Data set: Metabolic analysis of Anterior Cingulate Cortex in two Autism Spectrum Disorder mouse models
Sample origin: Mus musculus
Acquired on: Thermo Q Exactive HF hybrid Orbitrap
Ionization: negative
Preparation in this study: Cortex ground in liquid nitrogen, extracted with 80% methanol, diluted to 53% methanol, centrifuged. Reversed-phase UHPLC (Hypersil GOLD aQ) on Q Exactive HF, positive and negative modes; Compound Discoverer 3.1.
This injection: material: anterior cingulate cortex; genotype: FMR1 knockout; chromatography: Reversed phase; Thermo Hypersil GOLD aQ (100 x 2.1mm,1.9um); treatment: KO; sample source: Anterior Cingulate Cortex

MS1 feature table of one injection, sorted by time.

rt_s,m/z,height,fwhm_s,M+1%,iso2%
739,800.983,2.7e5,3,136,-
739,996.678,2.6e5,7,-,-
739,884.667,2.5e5,4,-,-
739,1294.745,2.3e5,5,-,-
739,1198.340,2.3e5,4,-,-
739,1048.674,2.2e5,2,-,-
739,1122.513,2.1e5,5,86,-
739,1206.471,2.1e5,9,-,-
739,376.217,2.1e5,2,-,-
739,1206.259,2.1e5,8,-,-
739,1198.128,2.0e5,5,-,-
739,279.128,1.9e5,3,-,-
739,934.203,1.9e5,3,-,-
739,333.208,1.8e5,3,-,-
739,1407.560,1.8e5,4,-,-
739,988.920,1.7e5,3,-,-
739,1402.721,1.7e5,3,-,-
739,312.255,1.3e5,2,-,-
740,841.333,9.2e5,2,-,-
740,989.980,8.5e5,4,-,-
740,885.719,8.5e5,5,-,-
740,885.508,8.4e5,4,-,-
740,931.708,7.7e5,3,-,-
740,838.587,7.6e5,2,-,-
740,888.557,7.3e5,2,-,-
740,885.614,6.6e5,4,-,-
740,885.825,6.6e5,4,-,-
740,1051.794,6.2e5,5,-,-
740,986.692,6.2e5,5,-,-
740,888.610,6.2e5,3,-,-
740,885.878,6.2e5,4,-,-
740,990.040,6.1e5,5,-,-
740,841.183,6.1e5,3,-,-
740,838.487,6.0e5,4,-,-
740,934.927,5.8e5,6,-,-
740,1202.195,5.8e5,4,-,-
740,931.764,5.7e5,4,-,-
740,801.270,5.7e5,3,-,-
740,888.820,5.6e5,4,-,-
740,1048.422,5.5e5,4,-,-
740,838.387,5.4e5,4,-,-
740,888.504,5.4e5,3,-,-
740,888.768,5.3e5,4,-,-
740,990.098,5.2e5,5,-,-
740,1051.919,5.2e5,5,-,-
740,990.217,4.9e5,3,-,-
740,993.269,4.8e5,3,-,-
740,1055.600,4.7e5,5,-,-
740,986.810,4.7e5,3,-,-
740,935.206,4.7e5,4,-,-
740,993.388,4.6e5,5,-,-
740,1118.318,4.5e5,4,-,-
740,838.337,4.4e5,6,-,-
740,885.930,4.4e5,3,-,-
740,841.633,4.4e5,4,-,-
740,1048.234,4.4e5,4,-,-
740,1121.914,4.3e5,5,-,-
740,1052.044,4.3e5,5,-,-
740,798.511,4.3e5,5,-,-
740,882.355,4.2e5,3,-,-
740,934.646,4.2e5,5,211,-
740,885.455,4.1e5,5,43,-
740,841.484,4.1e5,5,-,-
740,931.542,4.1e5,3,198,-
740,801.079,3.8e5,6,-,-
740,882.512,3.8e5,6,-,-
740,1055.412,3.8e5,8,-,-
740,888.452,3.8e5,3,-,-
740,1125.640,3.8e5,3,-,-
740,993.506,3.7e5,5,-,-
740,844.229,3.6e5,4,-,-
740,1055.288,3.6e5,8,86,-
740,1048.297,3.5e5,6,-,-
740,1202.408,3.5e5,5,-,-
740,844.129,3.5e5,3,-,-
740,1059.034,3.3e5,5,-,-
740,882.882,3.3e5,3,-,-
740,1122.247,3.3e5,7,-,-
740,931.485,3.2e5,5,179,-
740,990.276,3.2e5,5,-,-
740,1052.293,3.1e5,6,-,-
740,986.929,3.1e5,4,-,-
740,1198.269,3.1e5,5,-,-
740,415.265,3.1e5,7,-,-
740,838.738,3.0e5,4,-,-
740,800.316,2.9e5,4,-,-
740,1126.040,2.9e5,6,-,-
740,1121.779,2.8e5,6,213,-
740,1206.186,2.8e5,7,72,-
740,1299.124,2.8e5,4,-,-
740,844.329,2.7e5,3,-,-
740,1206.616,2.6e5,6,-,-
740,1121.711,2.5e5,3,218,-
740,941.029,2.5e5,4,111,-
740,762.352,2.5e5,4,-,-
740,882.407,2.5e5,2,-,-
740,933.812,2.2e5,4,-,-
740,888.874,2.2e5,9,-,-
740,937.035,2.1e5,3,-,-
740,798.654,2.0e5,5,-,-
740,996.796,1.9e5,10,-,-
740,1198.556,1.9e5,4,-,-
740,941.139,1.8e5,6,-,-
740,884.824,1.8e5,8,-,-
740,993.624,1.7e5,7,-,-
740,1299.433,1.6e5,5,-,-
740,992.918,1.5e5,5,-,-
740,841.283,8.2e5,3,-,-
740,885.667,8.2e5,4,-,-
740,217.004,8.0e5,10,-,-
740,989.923,7.4e5,4,31,-
740,990.157,7.1e5,4,-,-
740,885.772,6.6e5,5,-,-
740,882.828,6.0e5,4,-,-
740,838.537,5.9e5,4,-,-
740,1051.666,5.5e5,4,73,-
740,841.383,5.4e5,4,-,-
740,844.178,5.4e5,3,-,-
740,888.662,5.3e5,5,-,-
740,989.744,5.2e5,4,-,-
740,938.201,5.2e5,6,-,-
740,1055.225,4.9e5,4,-,-
740,986.632,4.9e5,4,-,-
740,882.459,4.7e5,5,-,-
740,798.368,4.7e5,5,-,-
740,938.034,4.6e5,5,-,-
740,798.415,4.2e5,4,-,-
740,1126.105,3.5e5,5,-,-
740,1125.841,3.5e5,5,-,-
740,1052.230,3.4e5,4,74,-
740,989.685,3.4e5,5,-,-
740,803.931,3.3e5,7,-,-
740,1118.049,3.3e5,6,110,-
740,1118.183,3.1e5,8,114,-
740,838.637,3.1e5,6,-,-
740,762.260,3.1e5,2,-,-
740,936.978,3.1e5,5,-,-
740,1294.901,3.0e5,4,-,-
740,1118.115,2.9e5,4,-,-
740,986.986,2.7e5,5,-,-
740,933.760,2.5e5,4,-,-
740,884.878,2.4e5,3,-,-
740,884.613,2.3e5,6,-,-
740,803.981,2.3e5,6,-,-
740,992.330,2.3e5,4,-,-
740,232.976,2.2e5,8,-,-
740,841.032,2.2e5,2,-,-
740,931.428,2.0e5,5,-,-
740,1210.400,2.0e5,5,-,-
740,1120.912,1.9e5,5,-,-
740,941.309,1.8e5,3,-,-
740,216.039,9.6e5,14,-,-
740,100.926,9.2e5,236,-,-
740,231.051,8.9e5,16,-,-
740,1051.729,6.3e5,4,41,-
740,882.670,6.0e5,5,-,-
740,131.945,5.1e5,40,-,-
740,882.565,5.0e5,5,-,-
740,882.775,4.9e5,5,-,-
740,213.150,4.9e5,5,-,-
740,1202.263,4.4e5,2,-,-
740,1122.181,4.3e5,5,-,-
740,986.867,4.1e5,4,-,-
740,931.597,3.7e5,5,129,-
740,1055.351,3.7e5,5,-,-
740,1206.404,3.5e5,5,-,-
740,844.278,3.3e5,4,-,-
740,938.311,2.7e5,5,-,-
740,841.082,2.7e5,5,92,-
740,156.945,2.6e5,15,-,-
740,888.399,2.5e5,7,-,-
740,267.014,2.4e5,8,-,-
740,1118.650,2.4e5,4,-,-
740,266.018,2.3e5,8,-,-
740,246.063,2.2e5,14,-,-
740,1294.671,2.2e5,7,-,-
740,1299.356,2.1e5,4,-,-
740,987.046,1.9e5,5,-,-
740,189.037,1.9e5,133,-,-
740,938.423,1.9e5,5,-,-
740,152.020,1.6e5,199,-,-
740,311.021,1.4e5,4,-,-
741,937.921,5.6e5,5,-,-
741,844.079,4.9e5,5,-,-
741,1048.107,3.8e5,6,-,-
741,1125.908,3.8e5,6,-,-
741,933.872,3.7e5,5,-,-
741,421.119,3.7e5,8,-,-
741,888.715,3.5e5,8,-,-
741,764.802,3.4e5,5,-,-
741,801.127,2.9e5,5,-,-
741,992.388,2.8e5,5,-,-
741,993.034,2.7e5,6,-,-
741,932.042,2.6e5,5,-,-
741,888.927,2.1e5,3,-,-
741,1347.147,2.1e5,4,-,-
741,201.958,1.9e5,10,-,-
741,887.769,1.6e5,4,-,-
741,1124.573,1.4e5,4,-,-
741,1055.475,4.5e5,6,-,-
741,887.716,2.8e5,5,-,-
741,230.055,2.3e5,13,-,-
741,310.025,1.9e5,10,-,-
741,252.929,1.6e5,25,-,-
742,887.558,2.6e5,4,-,-
742,1055.663,2.3e5,3,-,-
742,247.059,2.1e5,10,-,-
742,1346.896,2.1e5,4,-,-
742,169.124,2.1e5,4,-,-
742,126.930,1.6e5,9,-,-
742,843.380,1.4e5,3,-,-
743,194.031,2.2e5,190,-,-
743,601.329,1.6e5,7,-,-
743,143.072,1.6e5,63,-,-
743,307.159,1.5e5,3,-,-
743,290.070,1.3e5,9,-,-
743,276.054,7.1e5,185,-,-
743,277.051,5.1e5,177,-,-
743,287.223,4.1e5,5,-,-
743,258.970,2.4e5,108,-,-
743,274.062,1.5e5,75,-,-
743,202.858,2.0e5,49,-,-
744,241.182,2.6e5,4,-,-
744,329.234,2.4e5,11,-,-
745,234.043,3.4e5,195,-,-
745,257.974,1.8e5,79,-,-
745,277.181,1.9e5,3,-,-
745,327.164,3.4e5,11,21,-
745,198.865,3.3e5,81,-,-
746,285.208,8.0e5,6,18,-
746,235.039,3.2e5,81,-,-
746,473.220,3.5e5,5,33,-
746,219.140,2.5e5,4,-,-
747,466.092,1.2e5,3,-,-
748,122.025,1.4e5,114,-,-
749,243.197,2.7e5,4,-,-
749,215.166,5.1e5,3,14,-
749,359.301,1.5e5,6,-,-
749,323.154,1.5e5,4,-,-
749,464.303,1.3e5,4,-,-
750,231.939,2.3e5,81,-,-
750,211.135,1.9e5,5,-,-
750,339.164,5.7e5,11,23,-
751,358.297,6.9e5,6,-,-
751,297.208,1.7e5,7,-,-
751,227.166,1.8e5,4,-,-
752,323.224,2.2e5,4,22,-
752,391.286,1.3e5,4,-,-
752,115.917,1.2e5,3,-,-
752,331.250,2.2e5,5,21,-
752,115.943,3.3e5,10,-,-
752,115.916,1.6e5,5,-,-
753,199.851,4.2e5,99,-,-
753,285.127,4.1e5,4,17,-
753,1178.399,1.7e5,4,-,-
753,1178.800,1.5e5,5,-,-
753,229.943,9.7e5,105,-,-
753,201.859,6.8e5,92,-,-
753,162.931,2.6e5,118,-,-
753,119.925,2.0e5,128,-,-
753,351.218,4.6e5,7,21,-
753,1472.751,1.4e5,4,-,-
754,116.931,1.5e5,3,-,-
754,415.265,5.8e5,5,25,-
754,1473.252,5.1e5,5,111,-
754,1473.002,3.4e5,4,179,-
755,241.182,2.9e5,5,-,-
755,315.197,4.3e5,4,23,-
755,333.208,4.3e5,4,18,-
755,231.870,1.7e5,39,-,-
755,1178.599,1.5e5,4,-,-
755,785.175,1.3e5,3,39,-
755,162.940,1.3e5,118,-,-
756,277.145,4.5e5,4,19,-
756,255.197,3.3e5,4,21,-
756,115.898,3.2e5,4,-,-
756,116.905,1.9e5,4,-,-
756,132.901,1.6e5,118,-,-
756,461.183,1.2e5,4,-,-
757,268.192,4.3e5,15,19,-
757,267.197,2.6e5,6,-,-
757,160.939,3.1e5,4,-,-
757,115.923,2.9e5,1,-,-
757,229.026,1.5e5,116,-,-
758,970.925,1.4e5,3,89,-
759,390.241,1.9e5,4,28,-
759,234.820,1.3e5,34,-,-
759,317.780,3.8e5,92,-,-
759,115.916,1.8e5,4,-,-
759,243.197,1.4e5,3,-,-
759,157.945,1.2e5,98,-,-
760,311.224,8.1e5,19,21,-
760,263.133,3.4e5,3,-,-
760,274.877,2.7e5,100,27,-
760,115.899,3.4e5,3,-,-
760,343.884,1.5e5,70,-,-
760,203.946,9.7e5,114,-,-
760,230.870,6.4e5,88,-,-
760,459.206,3.5e5,4,36,-
760,287.223,3.0e5,8,22,-
760,245.955,1.9e5,105,-,-
760,344.880,1.8e5,71,-,-
760,513.124,1.2e5,5,-,-
761,297.117,2.8e5,4,-,-
761,277.181,2.3e5,4,-,-
761,118.305,2.1e5,5,-,-
761,162.935,2.1e5,113,-,-
761,202.950,1.7e5,94,-,-
761,349.203,1.7e5,4,-,-
761,259.865,1.4e5,71,-,-
761,260.861,4.5e5,86,-,-
762,214.860,6.9e5,97,-,-
762,242.962,2.7e5,69,-,-
762,115.925,2.0e5,9,-,-
762,269.177,1.4e5,24,-,-
762,258.865,1.4e5,65,-,-
762,539.120,1.2e5,5,-,-
762,116.906,2.1e5,6,-,-
762,331.250,1.4e5,4,-,-
763,183.139,5.4e5,5,12,-
763,447.136,3.6e5,4,23,-
763,242.851,3.4e5,89,-,-
763,229.181,1.6e5,3,-,-
763,115.916,1.5e5,12,-,-
763,261.861,1.2e5,70,-,-
763,314.785,1.8e5,88,-,-
763,318.778,1.2e5,82,-,-
763,327.219,1.3e5,6,-,-
764,316.780,1.1e6,92,-,-
764,299.777,1.8e5,86,-,-
764,370.261,4.1e5,8,23,-
764,341.180,3.8e5,13,22,-
764,205.943,2.6e5,110,-,-
764,335.224,1.0e6,8,23,-
765,415.265,5.2e5,6,28,-
765,115.898,2.9e5,4,-,-
765,218.853,3.5e5,107,-,-
765,407.281,1.8e5,4,-,-
765,375.022,1.2e5,4,-,-
766,281.143,1.4e5,3,-,-
767,115.944,3.0e5,7,-,-
767,116.952,1.7e5,13,-,-
768,241.182,4.9e5,4,16,-
768,243.197,1.5e5,4,-,-
768,314.940,8.3e5,4,18,94
768,318.934,2.7e5,4,-,-
768,255.197,2.0e5,5,-,-
768,177.056,5.2e5,124,-,-
769,315.255,1.5e5,4,-,-
769,249.187,1.4e5,5,-,-
769,332.932,1.3e5,4,-,-
769,348.901,7.5e5,4,15,-
769,115.899,3.1e5,4,-,-
769,306.908,1.9e5,4,-,-
769,116.906,1.8e5,4,-,-
769,439.319,1.7e5,4,31,-
769,304.911,1.7e5,3,-,-
769,379.122,1.4e5,4,-,-
769,330.935,1.3e5,4,-,-
769,144.924,1.2e5,73,-,-
770,350.898,9.4e5,4,14,47
770,261.187,5.3e5,4,24,-
770,323.205,1.7e5,3,-,-
770,301.239,1.4e5,5,-,-
770,215.166,5.1e5,3,12,-
771,115.917,1.6e5,10,-,-
771,303.197,1.6e5,5,-,-
772,267.197,3.7e5,5,-,-
772,353.180,5.1e5,14,22,-
773,227.166,3.7e5,3,16,-
773,140.931,1.9e5,111,-,-
773,375.219,1.6e5,5,-,-
773,115.916,1.5e5,12,-,-
774,359.224,4.9e5,5,24,-
774,473.220,4.7e5,4,30,-
774,337.240,1.6e5,7,-,-
774,1173.842,1.4e5,3,-,-
774,357.246,1.3e5,4,-,-
774,116.907,1.4e5,6,-,-
775,115.899,3.2e5,2,-,-
775,115.945,2.8e5,5,-,-
775,116.953,1.6e5,5,-,-
775,1043.416,1.4e5,2,-,-
775,257.213,1.6e5,4,-,-
775,1174.342,1.2e5,3,-,-
775,228.946,2.8e5,93,-,-
775,372.276,2.0e5,28,-,-
775,115.077,1.9e5,129,-,-
776,320.061,3.0e5,111,-,-
776,183.139,1.7e5,5,-,-
776,311.224,9.0e5,8,20,-
777,319.065,2.3e5,111,-,-
777,303.057,1.5e5,109,-,-
777,327.164,1.3e5,3,-,-
778,244.138,3.3e5,4,14,-
778,299.027,1.3e5,4,-,-
778,115.898,2.8e5,4,-,-
778,243.197,2.6e5,4,-,-
779,115.927,1.4e5,4,-,-
779,361.239,1.4e5,4,-,-
